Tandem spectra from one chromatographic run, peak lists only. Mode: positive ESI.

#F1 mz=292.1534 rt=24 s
84.0495; 25.0
85.0085; 22.5
107.0212; 71.3
112.0484; 18.4
120.0542; 14.0
129.0773; 10.4
135.0437; 10.2
136.0510; 100.0
146.0359; 31.2
163.0650; 17.5
169.0755; 21.4
202.1050; 29.6
247.1285; 38.3
275.1251; 77.4

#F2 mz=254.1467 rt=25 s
70.0318; 4.6
97.0466; 1.9
98.0309; 15.5
122.0702; 4.3
125.0451; 27.1
154.0509; 2.7
166.1125; 4.4
167.0964; 47.4
168.0998; 3.7
194.1097; 14.0
195.0938; 100.0
196.0972; 7.6
220.0907; 1.5
254.1463; 8.6

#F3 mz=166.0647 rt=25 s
77.0063; 4.5
79.0221; 4.9
91.0242; 10.2
93.0398; 7.9
95.0196; 2.8
102.0176; 2.3
103.0256; 89.2
104.0289; 7.0
105.0167; 2.3
107.0209; 2.0
118.0384; 1.9
119.0457; 2.3
120.0542; 100.0
121.0580; 7.9

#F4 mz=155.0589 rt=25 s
70.0317; 60.1
71.0342; 4.1
72.9031; 4.5
82.0334; 43.1
83.0369; 5.4
85.0084; 14.4
95.0312; 4.2
98.0325; 8.7
99.0618; 13.2
110.0321; 12.8
114.0157; 6.2
124.0379; 6.8
127.0605; 41.4
155.0582; 100.0

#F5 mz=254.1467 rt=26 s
70.0316; 4.6
98.0308; 12.8
122.0703; 3.8
125.0450; 25.0
126.0480; 1.4
154.0509; 2.7
166.1123; 2.1
167.0963; 38.3
168.0993; 2.9
194.1094; 7.4
195.0937; 100.0
196.0970; 8.2
197.1067; 1.5
254.1465; 7.3

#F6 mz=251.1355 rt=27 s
70.0318; 3.1
98.0305; 10.8
110.0437; 28.4
122.0705; 3.3
125.0450; 21.7
154.0507; 2.6
166.0392; 2.4
167.0964; 31.6
178.1132; 11.1
194.1100; 6.7
195.0939; 100.0
196.0973; 4.5
223.1382; 2.3
251.1351; 5.1

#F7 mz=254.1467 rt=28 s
70.0317; 4.0
98.0308; 12.6
122.0702; 3.5
125.0451; 24.7
154.0511; 2.8
166.1121; 1.7
167.0964; 34.1
168.1000; 2.7
169.1121; 2.3
194.1097; 5.8
195.0938; 100.0
196.0970; 8.4
197.1082; 2.7
254.1465; 7.1

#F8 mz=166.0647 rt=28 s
77.0063; 5.2
79.0222; 4.2
91.0240; 10.2
93.0400; 7.6
95.0195; 2.2
102.0180; 1.6
103.0256; 92.0
104.0292; 6.5
105.0165; 2.8
107.0212; 2.0
118.0378; 2.3
119.0462; 2.8
120.0543; 100.0
121.0575; 8.7

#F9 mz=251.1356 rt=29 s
70.0318; 4.0
83.0287; 3.6
98.0308; 10.8
110.0435; 46.2
125.0450; 20.9
130.9763; 4.0
148.9894; 3.5
166.0392; 3.6
167.0965; 34.2
178.1133; 12.9
194.1098; 4.6
195.0939; 100.0
196.0972; 3.8
251.1353; 7.1

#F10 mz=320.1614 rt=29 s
85.0090; 6.5
98.0306; 18.7
107.0211; 14.1
120.0538; 9.2
136.0509; 17.3
146.0342; 6.4
155.0592; 16.8
188.0876; 9.4
211.0899; 7.8
216.0848; 20.3
233.1128; 47.7
261.1085; 100.0
262.1131; 11.5
320.1612; 21.1

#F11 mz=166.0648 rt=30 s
77.0061; 5.6
79.0221; 5.3
91.0239; 10.7
93.0399; 7.4
95.0196; 2.7
102.0176; 2.4
103.0256; 95.5
104.0289; 7.3
105.0162; 2.7
107.0210; 1.9
118.0381; 2.6
119.0461; 2.2
120.0543; 100.0
121.0573; 8.6

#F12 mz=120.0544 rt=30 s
65.0040; 8.4
77.0056; 29.8
91.0234; 41.2
92.0287; 8.6
95.0193; 10.2
103.0255; 100.0
104.0277; 13.8
105.0169; 7.2
105.0412; 5.2
118.0369; 6.8
120.0528; 9.8

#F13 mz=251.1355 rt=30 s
70.0316; 4.9
98.0308; 7.7
110.0433; 45.2
122.0696; 4.0
125.0451; 24.5
130.9764; 6.2
136.0497; 3.4
148.9878; 4.7
167.0965; 32.2
178.1134; 12.9
194.1106; 6.5
195.0938; 100.0
196.0966; 3.9
251.1343; 6.7

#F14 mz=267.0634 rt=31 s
98.9467; 19.0
103.0262; 18.0
107.0210; 30.1
110.0444; 29.9
120.0539; 100.0
125.0453; 24.5
130.9763; 52.9
136.0452; 33.9
148.9895; 22.5
167.0008; 20.5
176.0355; 19.2
183.1290; 19.3
203.0598; 27.9
211.1269; 30.1

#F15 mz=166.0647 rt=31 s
77.0061; 5.5
79.0222; 5.7
91.0240; 12.1
93.0399; 8.3
95.0188; 2.8
102.0177; 2.5
103.0256; 100.0
104.0291; 7.5
105.0164; 2.3
107.0211; 2.0
118.0381; 2.2
119.0458; 2.8
120.0544; 98.1
121.0579; 8.7

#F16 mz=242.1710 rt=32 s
84.0493; 58.2
85.0087; 24.0
86.0653; 25.0
92.9904; 17.5
98.9458; 17.7
112.0483; 33.8
113.0068; 20.8
113.0797; 85.7
125.0455; 28.2
141.0781; 100.0
152.1208; 59.7
181.0772; 71.8
197.1462; 60.7
225.1432; 91.0

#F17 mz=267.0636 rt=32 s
98.0310; 21.2
98.9464; 20.4
107.0215; 30.2
110.0433; 28.1
120.0543; 100.0
129.0785; 18.5
130.9769; 63.2
136.0443; 19.9
148.9904; 62.6
166.9999; 24.3
176.0352; 21.9
203.0595; 40.6
211.1252; 33.4
267.0640; 24.3

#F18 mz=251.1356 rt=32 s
70.0314; 8.1
84.0495; 6.7
98.0304; 13.9
98.9464; 7.3
110.0435; 54.1
125.0447; 21.0
130.9762; 26.2
136.0363; 13.5
148.9894; 17.3
167.0966; 30.8
178.1130; 15.7
194.1088; 6.7
195.0938; 100.0
251.1359; 11.3

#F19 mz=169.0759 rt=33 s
70.0316; 100.0
72.0114; 22.3
92.0279; 7.3
96.0517; 16.3
98.0306; 35.0
103.0259; 15.3
104.0289; 40.8
120.0535; 14.2
121.0574; 41.4
124.0496; 9.5
134.0342; 6.2
141.0780; 10.8
152.0496; 5.6
169.0756; 45.5

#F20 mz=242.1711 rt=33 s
84.0494; 48.3
85.0078; 30.3
86.0659; 30.1
92.9902; 26.3
112.0003; 22.5
112.0484; 34.9
113.0069; 22.9
113.0798; 72.0
125.0443; 21.6
141.0780; 100.0
152.1207; 56.4
181.0764; 94.2
197.1458; 57.9
225.1426; 95.8

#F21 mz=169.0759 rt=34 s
70.0317; 100.0
71.0344; 4.1
72.0112; 19.7
96.0512; 21.5
98.0310; 31.9
103.0257; 5.8
104.0291; 11.8
121.0570; 13.4
124.0503; 5.9
134.0360; 6.8
141.0786; 7.3
152.0483; 9.5
154.0528; 3.5
169.0759; 40.4

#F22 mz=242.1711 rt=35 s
84.0495; 48.2
85.0090; 16.9
86.0659; 31.5
92.9900; 18.1
112.0485; 28.0
113.0075; 25.6
113.0800; 72.6
125.0449; 27.2
141.0779; 100.0
152.1208; 48.0
169.0754; 15.6
181.0776; 45.0
197.1456; 57.6
225.1421; 93.5

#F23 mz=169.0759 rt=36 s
70.0314; 100.0
71.0334; 5.5
72.0118; 23.3
94.0370; 3.0
96.0510; 19.1
98.0307; 35.4
115.0268; 2.9
121.0578; 5.6
124.0503; 5.6
134.0349; 6.6
141.0790; 7.7
142.0391; 4.7
152.0474; 7.8
169.0762; 32.7

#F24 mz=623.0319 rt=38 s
289.9315; 7.0
331.9440; 13.6
351.9518; 9.3
393.9639; 25.1
413.9703; 14.7
415.9659; 13.0
455.9831; 21.7
457.9780; 7.1
475.9897; 23.8
477.9856; 38.8
540.0036; 100.0
541.0065; 10.5
558.0152; 32.1
623.0316; 98.6

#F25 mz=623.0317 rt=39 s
289.9315; 7.4
331.9438; 14.3
351.9513; 9.2
393.9642; 24.1
413.9704; 13.7
415.9663; 15.1
455.9825; 20.2
457.9783; 5.9
475.9888; 23.8
477.9848; 36.3
540.0040; 100.0
541.0085; 8.5
558.0147; 34.4
623.0312; 96.9

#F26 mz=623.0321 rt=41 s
289.9314; 7.2
331.9444; 11.5
351.9507; 8.7
393.9637; 23.8
413.9701; 15.6
415.9661; 14.5
455.9824; 21.0
457.9788; 7.0
475.9894; 22.9
477.9852; 36.2
540.0040; 100.0
541.0063; 10.3
558.0148; 34.7
623.0309; 95.9

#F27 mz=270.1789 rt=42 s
70.0319; 5.1
86.0661; 6.1
98.0311; 23.7
110.0339; 6.4
113.0796; 6.9
138.1035; 11.1
141.0782; 13.1
166.1013; 12.5
183.1291; 72.5
184.1331; 6.3
211.1267; 100.0
212.1300; 7.8
253.1503; 4.8
270.1782; 13.5

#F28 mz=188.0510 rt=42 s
91.0239; 24.5
115.0271; 47.9
116.0312; 6.7
117.0314; 20.4
118.0383; 100.0
119.0410; 7.5
127.0280; 3.1
142.0412; 26.0
143.0490; 72.4
144.0557; 29.2
146.0362; 22.6
147.0384; 4.0
155.0390; 3.0
170.0384; 9.9

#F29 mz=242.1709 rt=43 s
84.0494; 40.4
85.0086; 16.9
86.0655; 23.3
112.0479; 28.7
113.0075; 16.6
113.0798; 65.3
114.0143; 9.7
141.0783; 100.0
152.1203; 49.2
169.0759; 11.0
170.0833; 14.1
180.1176; 9.7
197.1456; 50.7
225.1431; 80.6

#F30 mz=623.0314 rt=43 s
289.9297; 6.0
331.9432; 11.0
351.9515; 8.6
393.9633; 20.4
413.9703; 12.8
415.9657; 12.6
455.9821; 19.1
457.9793; 5.8
475.9890; 21.2
477.9846; 36.6
540.0035; 93.8
541.0056; 9.0
558.0152; 28.9
623.0314; 100.0

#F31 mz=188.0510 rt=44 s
91.0240; 26.9
115.0272; 48.2
116.0326; 7.1
117.0310; 23.1
118.0384; 100.0
119.0423; 6.8
127.0280; 2.3
142.0411; 28.1
143.0491; 77.1
144.0557; 23.5
145.0591; 2.2
146.0366; 25.5
155.0382; 2.8
170.0389; 8.2

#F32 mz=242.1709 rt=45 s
84.0495; 37.4
85.0087; 14.4
86.0658; 22.8
112.0486; 26.1
113.0075; 19.6
113.0798; 67.2
114.0153; 11.9
141.0784; 100.0
152.1205; 45.5
169.0756; 11.8
170.0841; 13.3
197.1459; 55.6
225.1427; 85.3
242.1708; 10.0

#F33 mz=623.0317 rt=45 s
289.9304; 7.1
331.9441; 12.6
351.9514; 7.8
393.9635; 23.6
413.9707; 15.2
415.9658; 13.5
455.9827; 18.5
457.9786; 7.2
475.9892; 22.0
477.9852; 39.4
540.0038; 95.0
541.0063; 9.7
558.0153; 33.7
623.0314; 100.0

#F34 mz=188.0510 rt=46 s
91.0242; 25.1
103.0262; 2.4
115.0270; 49.3
116.0316; 8.0
117.0313; 22.5
118.0384; 100.0
119.0418; 7.1
127.0274; 2.2
142.0414; 28.1
143.0489; 73.5
144.0560; 20.4
146.0364; 23.7
147.0393; 2.0
170.0381; 7.5

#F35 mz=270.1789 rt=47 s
86.0657; 4.8
98.0309; 24.8
113.0792; 6.2
130.9754; 6.0
138.1034; 13.4
141.0782; 15.3
148.9897; 3.8
166.1017; 16.1
183.1293; 86.4
184.1329; 6.7
211.1265; 100.0
212.1285; 8.8
253.1515; 5.6
270.1780; 15.6

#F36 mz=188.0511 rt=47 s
91.0239; 27.9
115.0271; 45.2
116.0329; 10.1
117.0312; 22.1
118.0383; 100.0
119.0417; 7.0
141.0322; 2.2
142.0410; 27.4
143.0488; 67.7
144.0561; 21.6
145.0410; 2.1
146.0365; 23.0
155.0379; 3.3
170.0392; 7.5

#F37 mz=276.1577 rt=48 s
84.0494; 25.1
91.0241; 71.3
98.9464; 9.5
112.0483; 18.1
113.0072; 17.8
120.0542; 100.0
130.0400; 19.9
147.0685; 13.5
175.0659; 83.3
186.1082; 39.3
203.0626; 11.8
231.1327; 37.0
259.1292; 81.5
276.1577; 9.4

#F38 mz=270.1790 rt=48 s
85.0079; 3.6
86.0659; 5.7
98.0308; 24.2
110.0324; 6.3
113.0798; 6.9
138.1034; 13.9
141.0786; 14.5
166.1017; 15.4
183.1294; 74.9
184.1324; 5.3
211.1265; 100.0
212.1302; 9.4
253.1502; 5.9
270.1782; 12.7

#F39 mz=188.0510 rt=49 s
91.0240; 26.5
103.0253; 2.6
115.0270; 47.0
116.0331; 9.3
117.0310; 21.4
118.0383; 100.0
119.0415; 6.4
128.0240; 2.5
142.0411; 25.3
143.0490; 73.2
144.0555; 19.9
146.0365; 21.4
155.0379; 2.7
170.0388; 8.2

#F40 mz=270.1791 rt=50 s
86.0654; 4.0
98.0310; 22.9
110.0402; 3.7
113.0803; 5.6
130.9766; 4.5
138.1034; 10.1
141.0780; 11.5
166.1012; 11.4
183.1293; 75.3
184.1319; 3.7
211.1263; 100.0
212.1305; 7.1
253.1519; 5.2
270.1793; 14.3

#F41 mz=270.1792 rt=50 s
86.0652; 5.2
98.0307; 26.7
113.0797; 7.0
125.0454; 3.9
130.9763; 4.7
138.1032; 14.7
141.0787; 12.4
166.1013; 11.2
183.1294; 73.9
184.1317; 5.9
211.1264; 100.0
212.1295; 9.0
253.1515; 4.0
270.1793; 15.2

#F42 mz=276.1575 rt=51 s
84.0495; 34.9
91.0241; 91.3
98.9466; 19.0
112.0486; 26.3
113.0070; 14.0
120.0543; 100.0
130.0393; 27.3
146.0359; 13.3
147.0692; 13.1
175.0663; 94.9
186.1078; 49.6
191.0681; 11.5
231.1327; 35.5
259.1299; 57.2

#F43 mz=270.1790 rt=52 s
86.0654; 6.3
98.0309; 28.7
110.0330; 4.5
113.0797; 6.6
130.9760; 3.8
138.1035; 11.7
141.0783; 12.7
166.1012; 16.0
183.1293; 73.1
184.1320; 5.8
211.1263; 100.0
212.1296; 8.6
253.1520; 4.3
270.1782; 14.1

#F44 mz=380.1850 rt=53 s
83.0291; 4.2
86.0657; 8.8
110.0435; 100.0
111.0469; 5.7
120.0553; 3.5
129.0388; 3.3
129.0780; 3.7
136.0514; 4.0
141.0408; 3.6
156.0544; 96.1
157.0572; 7.6
173.1077; 5.7
197.1089; 25.0
380.1849; 16.4

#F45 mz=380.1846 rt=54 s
70.0311; 6.4
84.0128; 4.1
86.0661; 8.8
93.0146; 4.1
110.0431; 90.9
120.0540; 5.7
129.0776; 4.5
156.0542; 100.0
157.0555; 6.1
173.1078; 5.8
197.1093; 19.6
269.1478; 5.2
279.1288; 4.2
380.1859; 16.3

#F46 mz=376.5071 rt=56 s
70.0316; 10.5
86.0662; 17.4
110.0437; 51.4
115.0608; 14.4
116.0434; 13.5
129.0774; 20.1
130.9758; 14.1
136.0486; 9.8
148.9885; 15.1
156.0542; 100.0
188.0505; 39.2
197.1090; 20.6
214.1063; 9.1
233.1147; 28.1

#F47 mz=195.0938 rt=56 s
70.0318; 46.7
72.0483; 6.6
72.9039; 7.4
98.0308; 100.0
99.0353; 6.8
124.0850; 25.8
124.9925; 7.0
132.9318; 12.5
141.1149; 6.8
150.9470; 9.3
153.0436; 6.3
154.0515; 37.3
169.1123; 15.0
195.0928; 42.9

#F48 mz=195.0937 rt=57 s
70.0310; 31.5
72.9038; 5.3
98.0308; 100.0
99.0341; 4.5
124.0872; 15.2
124.9931; 5.4
132.9320; 10.5
136.9942; 5.3
141.1153; 5.2
150.9456; 5.3
153.0421; 6.0
154.0520; 36.3
169.1138; 10.9
195.0937; 33.2

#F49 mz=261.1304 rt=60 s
84.0134; 100.0
86.0654; 63.4
91.0235; 18.0
98.9464; 52.6
110.0424; 14.0
116.9597; 21.7
130.0249; 20.4
130.9756; 29.3
132.0767; 12.2
142.0259; 19.4
148.9888; 11.9
171.0928; 17.3
175.0646; 12.6
198.0935; 21.5

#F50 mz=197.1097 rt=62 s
70.0321; 45.0
72.0491; 13.3
92.9902; 15.1
98.0302; 38.2
98.9451; 11.9
112.0012; 10.1
124.0866; 31.7
132.9339; 9.9
141.1147; 11.2
150.9458; 11.7
153.0432; 17.2
154.0508; 100.0
169.1117; 19.3
197.1102; 37.1

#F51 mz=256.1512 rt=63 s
70.0318; 100.0
84.0498; 39.1
86.0649; 14.9
98.9465; 16.7
127.0606; 65.4
129.0768; 41.0
130.0616; 47.4
130.9754; 15.3
147.0893; 63.7
155.0585; 38.2
183.1283; 42.1
209.1095; 15.5
226.1394; 16.1
244.1510; 100.0

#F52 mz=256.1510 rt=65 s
70.0315; 77.5
84.0496; 37.8
86.0653; 19.8
110.0432; 16.1
127.0608; 66.6
129.0768; 36.2
130.0619; 42.5
130.9770; 12.9
147.0890; 57.7
155.0589; 34.0
183.1292; 34.5
197.1099; 19.1
226.1378; 14.7
244.1497; 100.0

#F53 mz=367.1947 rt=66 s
70.0324; 35.2
84.0142; 29.2
84.0488; 21.8
110.0437; 100.0
129.0769; 76.8
130.0249; 46.0
156.0553; 16.4
181.0768; 82.8
209.0738; 36.3
231.1087; 89.2
232.1107; 20.5
249.0849; 30.7
266.1466; 21.2
284.1221; 56.8

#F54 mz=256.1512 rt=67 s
70.0315; 100.0
84.0493; 45.6
98.9459; 22.7
110.0436; 17.4
127.0611; 72.0
129.0775; 34.0
130.0607; 55.6
147.0894; 68.4
148.9895; 19.7
155.0586; 33.0
177.0133; 20.3
183.1286; 59.1
197.1102; 21.6
244.1499; 98.7

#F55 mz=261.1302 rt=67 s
70.0313; 26.8
84.0128; 100.0
86.0664; 59.7
91.0246; 24.5
98.9464; 84.6
110.0440; 20.6
120.0533; 38.2
130.0391; 40.8
130.9753; 20.3
142.0273; 27.7
148.9887; 25.8
171.0933; 23.0
175.0656; 35.3
198.0931; 38.4

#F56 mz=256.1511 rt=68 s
70.0317; 100.0
84.0496; 34.0
86.0646; 18.9
98.9449; 17.9
110.0437; 16.3
127.0603; 62.8
129.0768; 57.4
130.0609; 45.7
130.9763; 18.7
147.0896; 58.5
155.0581; 22.5
183.1288; 43.0
197.1089; 27.5
244.1497; 97.8

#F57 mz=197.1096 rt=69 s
70.0317; 49.4
72.0484; 13.0
72.9043; 13.6
98.0310; 46.4
98.9458; 21.7
112.0012; 11.2
124.0861; 53.5
132.9328; 20.8
141.1154; 20.8
150.9468; 25.7
153.0436; 28.2
154.0515; 100.0
169.1138; 32.7
197.1091; 49.3

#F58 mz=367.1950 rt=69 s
70.0317; 20.1
84.0124; 17.5
86.0658; 17.5
110.0431; 100.0
129.0771; 75.9
130.0246; 28.2
147.0532; 28.4
156.0555; 20.7
181.0776; 73.0
197.1095; 22.1
209.0757; 44.8
231.1086; 73.4
249.0835; 24.5
284.1231; 54.8

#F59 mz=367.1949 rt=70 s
70.0315; 24.5
84.0130; 38.6
84.0492; 22.7
110.0434; 100.0
129.0770; 83.5
130.0250; 44.4
147.0529; 35.2
156.0546; 33.7
181.0771; 78.4
197.1103; 21.6
209.0741; 40.6
231.1072; 95.1
249.0834; 35.8
284.1209; 55.8

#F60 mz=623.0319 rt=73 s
289.9305; 9.3
331.9442; 14.2
351.9517; 9.0
393.9642; 26.3
413.9705; 15.3
415.9665; 15.1
455.9833; 21.4
457.9790; 6.2
475.9901; 24.6
477.9855; 38.8
540.0038; 100.0
541.0065; 9.7
558.0148; 32.2
623.0318; 94.8

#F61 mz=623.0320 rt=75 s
289.9309; 8.0
331.9441; 13.5
351.9508; 9.6
393.9633; 27.8
413.9705; 15.9
415.9654; 14.8
455.9828; 21.1
457.9798; 6.5
475.9895; 25.5
477.9856; 40.5
540.0039; 100.0
541.0060; 10.4
558.0153; 34.4
623.0317; 96.5

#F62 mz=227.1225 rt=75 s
68.0156; 18.9
86.0291; 100.0
114.0642; 53.7
122.9976; 40.2
124.9933; 35.3
130.9760; 17.0
134.9988; 51.5
136.0878; 42.6
136.9960; 15.3
153.1158; 16.0
170.0486; 16.3
182.0990; 17.3
199.1243; 16.9
227.1210; 85.9

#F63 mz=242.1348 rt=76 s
84.0132; 86.0
86.0652; 86.6
91.0245; 18.3
98.9462; 33.1
107.0203; 17.9
116.9592; 16.1
120.0550; 23.0
129.0394; 14.9
130.9776; 13.5
141.0768; 13.6
148.9882; 22.1
169.1115; 22.4
177.0352; 14.7
197.1093; 100.0

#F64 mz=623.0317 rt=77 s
289.9308; 8.0
331.9438; 11.8
351.9495; 9.0
393.9634; 25.2
413.9706; 16.0
415.9659; 15.1
455.9827; 19.1
457.9790; 6.3
475.9895; 22.4
477.9854; 37.5
540.0035; 100.0
541.0060; 10.5
558.0143; 30.9
623.0314; 96.9

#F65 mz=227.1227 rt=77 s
72.0120; 14.2
86.0291; 73.1
86.0657; 17.7
92.9893; 14.4
114.0630; 38.0
116.9859; 25.6
122.9977; 21.6
124.9935; 41.9
130.9773; 19.3
134.9979; 46.7
136.0884; 26.6
170.0460; 16.4
199.1249; 24.1
227.1222; 100.0

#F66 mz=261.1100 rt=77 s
70.0313; 23.8
91.0239; 18.3
98.9462; 21.6
107.0211; 100.0
110.0429; 9.6
113.0436; 15.7
119.0223; 11.6
120.0543; 15.7
130.0395; 11.0
136.0508; 60.6
154.0510; 33.1
155.0584; 22.8
175.0657; 10.3
197.1101; 17.1

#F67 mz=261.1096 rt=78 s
70.0314; 16.2
91.0243; 15.1
98.9460; 16.5
107.0209; 100.0
113.0436; 12.1
116.9596; 9.9
119.0220; 11.8
120.0541; 11.8
136.0510; 70.3
154.0510; 36.9
155.0579; 26.4
188.0872; 10.3
197.1105; 11.4
261.1089; 9.9

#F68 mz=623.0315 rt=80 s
289.9315; 7.6
331.9439; 13.3
351.9505; 9.3
393.9632; 22.3
413.9699; 14.9
415.9670; 14.5
455.9827; 20.1
457.9792; 6.6
475.9898; 23.9
477.9850; 35.9
540.0038; 100.0
541.0068; 10.5
558.0146; 31.6
623.0311; 89.9

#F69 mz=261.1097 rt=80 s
70.0314; 15.6
91.0238; 14.1
98.9457; 15.7
107.0211; 100.0
113.0435; 13.1
119.0227; 13.6
120.0545; 9.0
136.0511; 58.7
147.0206; 7.7
154.0513; 32.9
155.0581; 24.5
188.0885; 8.1
197.1100; 8.4
261.1089; 7.8

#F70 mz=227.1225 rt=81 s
86.0303; 94.7
104.9853; 20.9
114.0639; 54.4
116.9850; 25.6
122.9968; 29.4
124.9933; 45.9
125.0444; 16.9
134.9988; 51.8
136.0885; 22.3
136.9928; 21.2
155.0070; 18.5
199.1267; 20.8
209.0426; 17.9
227.1223; 100.0

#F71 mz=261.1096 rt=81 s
70.0318; 14.5
91.0237; 21.6
98.9460; 16.1
107.0210; 100.0
113.0437; 17.2
119.0225; 13.3
120.0538; 13.6
136.0512; 68.4
147.0208; 7.8
154.0511; 37.0
155.0584; 20.3
188.0876; 8.8
197.1090; 13.4
261.1084; 7.8

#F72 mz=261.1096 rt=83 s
70.0320; 15.4
91.0239; 14.2
98.0303; 7.9
98.9459; 12.6
107.0211; 100.0
110.0439; 7.1
113.0435; 14.5
119.0224; 11.7
120.0542; 9.7
136.0510; 53.9
154.0506; 37.1
155.0586; 18.7
197.1095; 8.4
261.1090; 8.5

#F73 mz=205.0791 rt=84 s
91.0247; 24.1
92.9897; 6.8
103.0251; 41.8
114.0149; 8.7
115.0258; 10.7
120.0542; 100.0
121.0580; 11.5
130.0384; 15.9
132.0560; 25.9
132.9328; 6.8
142.9348; 6.7
144.9823; 8.7
146.0365; 10.5
150.9465; 12.3

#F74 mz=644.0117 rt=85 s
115.0603; 8.2
127.0631; 9.7
155.0615; 8.2
171.0551; 8.2
189.0677; 7.3
261.1073; 16.0
280.0823; 19.5
286.1243; 8.5
299.0608; 7.5
335.0863; 10.2
363.0751; 11.7
403.0851; 6.3
622.0252; 11.0
644.0114; 100.0

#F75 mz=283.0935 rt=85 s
70.0313; 4.8
86.0655; 8.4
98.9470; 8.4
100.9624; 5.3
110.0426; 5.7
112.9627; 6.9
115.0577; 3.6
116.9575; 5.4
130.9765; 100.0
148.9893; 65.9
167.0018; 28.7
191.0029; 52.8
209.0161; 20.6
283.0938; 3.5

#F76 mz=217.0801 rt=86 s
98.9462; 19.1
110.0421; 3.3
112.0009; 2.5
116.9592; 8.1
130.0399; 5.0
130.9772; 4.9
132.9329; 3.5
134.9712; 4.1
143.0489; 11.9
144.0569; 100.0
145.0614; 6.5
148.9873; 2.3
150.9470; 4.8
155.0365; 3.6

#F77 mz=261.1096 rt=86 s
70.0319; 13.9
91.0237; 12.0
98.0307; 15.3
107.0212; 100.0
113.0439; 15.0
119.0225; 14.6
120.0544; 22.1
136.0511; 82.6
147.0200; 8.0
154.0509; 45.4
155.0588; 26.8
170.0474; 19.8
188.0873; 8.1
261.1089; 9.3

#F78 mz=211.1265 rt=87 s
70.0317; 60.0
98.0304; 37.5
114.0647; 33.8
120.0554; 7.0
122.9983; 29.2
127.0605; 13.8
135.0022; 7.0
138.1034; 82.5
153.0443; 8.9
154.0507; 100.0
155.1308; 14.3
183.1286; 33.6
194.0959; 10.9
211.1264; 76.3

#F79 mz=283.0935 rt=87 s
70.0323; 4.9
84.0507; 8.7
86.0661; 5.9
98.9463; 9.8
100.9621; 4.2
110.0432; 6.2
112.9649; 8.3
120.0538; 6.7
130.9765; 100.0
148.9890; 51.7
167.0004; 15.4
183.1286; 3.8
191.0034; 37.6
209.0144; 15.6

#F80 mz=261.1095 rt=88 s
70.0315; 11.9
91.0241; 10.4
98.0306; 15.9
107.0210; 100.0
113.0436; 13.5
119.0223; 14.8
120.0542; 16.5
136.0511; 78.1
147.0207; 8.1
154.0508; 40.1
155.0583; 22.7
170.0472; 12.8
188.0880; 8.0
261.1084; 8.7

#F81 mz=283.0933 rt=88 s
70.0317; 12.5
84.0494; 7.0
98.9458; 13.8
100.9628; 6.0
110.0442; 10.4
112.9636; 13.6
118.9763; 6.3
120.0539; 7.2
130.9763; 100.0
136.0513; 8.2
148.9884; 68.7
167.0001; 31.6
191.0045; 39.6
209.0149; 23.9

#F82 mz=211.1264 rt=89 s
70.0313; 54.4
72.0113; 16.4
98.0297; 38.4
111.9989; 11.5
114.0643; 49.6
122.9970; 17.0
125.0456; 13.6
134.9991; 22.1
138.1033; 87.3
153.0421; 12.4
154.0507; 100.0
155.0555; 11.3
183.1292; 21.6
211.1268; 61.8

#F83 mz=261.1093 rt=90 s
70.0319; 11.1
91.0240; 12.1
98.0306; 15.4
107.0212; 100.0
113.0438; 15.1
119.0225; 14.8
120.0545; 13.2
136.0509; 80.1
147.0206; 7.5
154.0511; 41.3
155.0585; 26.2
170.0470; 12.5
188.0865; 6.4
261.1092; 8.9

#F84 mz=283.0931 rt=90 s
70.0317; 11.2
84.0480; 5.8
86.0653; 6.3
98.9464; 21.0
110.0428; 9.0
112.9639; 12.7
120.0551; 5.7
130.9767; 100.0
148.9888; 73.4
167.0024; 28.8
169.0879; 4.5
183.1303; 5.4
191.0028; 48.2
209.0164; 31.4

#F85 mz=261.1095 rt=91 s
70.0317; 11.0
91.0240; 12.0
98.0307; 11.4
107.0210; 100.0
113.0435; 15.2
119.0226; 13.1
120.0542; 13.6
136.0509; 76.2
137.0525; 5.6
154.0509; 35.9
155.0582; 26.7
170.0469; 11.6
188.0874; 7.7
261.1097; 8.2

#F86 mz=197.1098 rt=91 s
70.0314; 43.0
72.0471; 11.8
98.0305; 14.8
98.9456; 8.6
100.0461; 12.2
107.0203; 6.1
111.9985; 5.6
124.0861; 44.0
141.1149; 11.5
153.0425; 16.9
154.0504; 100.0
169.1120; 23.7
180.0806; 5.6
197.1097; 40.1

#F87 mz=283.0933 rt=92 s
70.0303; 8.7
86.0655; 7.3
98.9459; 11.9
110.0430; 4.2
112.9640; 13.5
116.9583; 5.7
129.0779; 4.8
130.9765; 100.0
140.0151; 4.0
143.0938; 4.7
148.9883; 79.2
167.0015; 41.7
191.0037; 43.9
209.0146; 31.6

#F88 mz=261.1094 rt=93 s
70.0318; 13.0
91.0240; 13.0
98.0307; 12.7
107.0210; 100.0
113.0437; 15.3
119.0221; 13.3
120.0542; 11.2
136.0511; 78.6
147.0200; 6.4
154.0512; 36.1
155.0585; 25.6
170.0480; 11.3
188.0876; 8.6
261.1093; 9.5

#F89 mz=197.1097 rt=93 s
70.0315; 43.5
72.0480; 17.9
98.0305; 14.6
98.9460; 5.8
100.0464; 14.2
124.0859; 46.3
137.0457; 7.4
141.1147; 10.4
152.0829; 5.9
153.0426; 17.3
154.0513; 100.0
155.0542; 5.7
169.1122; 26.4
197.1096; 36.8

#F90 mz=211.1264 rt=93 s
70.0319; 87.4
92.9904; 31.0
98.0303; 34.7
111.9996; 28.9
114.0638; 29.3
122.9953; 18.2
130.9759; 30.2
134.9973; 20.4
138.1040; 75.7
154.0508; 100.0
155.1335; 26.6
183.1293; 34.8
197.1101; 26.4
211.1259; 66.6

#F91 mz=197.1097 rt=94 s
70.0318; 45.8
72.0477; 14.6
98.0305; 21.6
100.0464; 14.0
124.0861; 45.5
126.0536; 5.3
137.0458; 7.1
141.1143; 15.7
153.0430; 21.8
154.0506; 100.0
155.0552; 6.2
169.1122; 26.5
180.0820; 7.3
197.1093; 37.9

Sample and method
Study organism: Skin microbe isolates
Mass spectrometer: impact HD
Setting: human skin isolate
Extract: SPE HLB, 100% MeOH elution
Medium: TSB
Material: culture extract of skin isolate
Dataset: Human Skin Microbiome Isolates
Keywords: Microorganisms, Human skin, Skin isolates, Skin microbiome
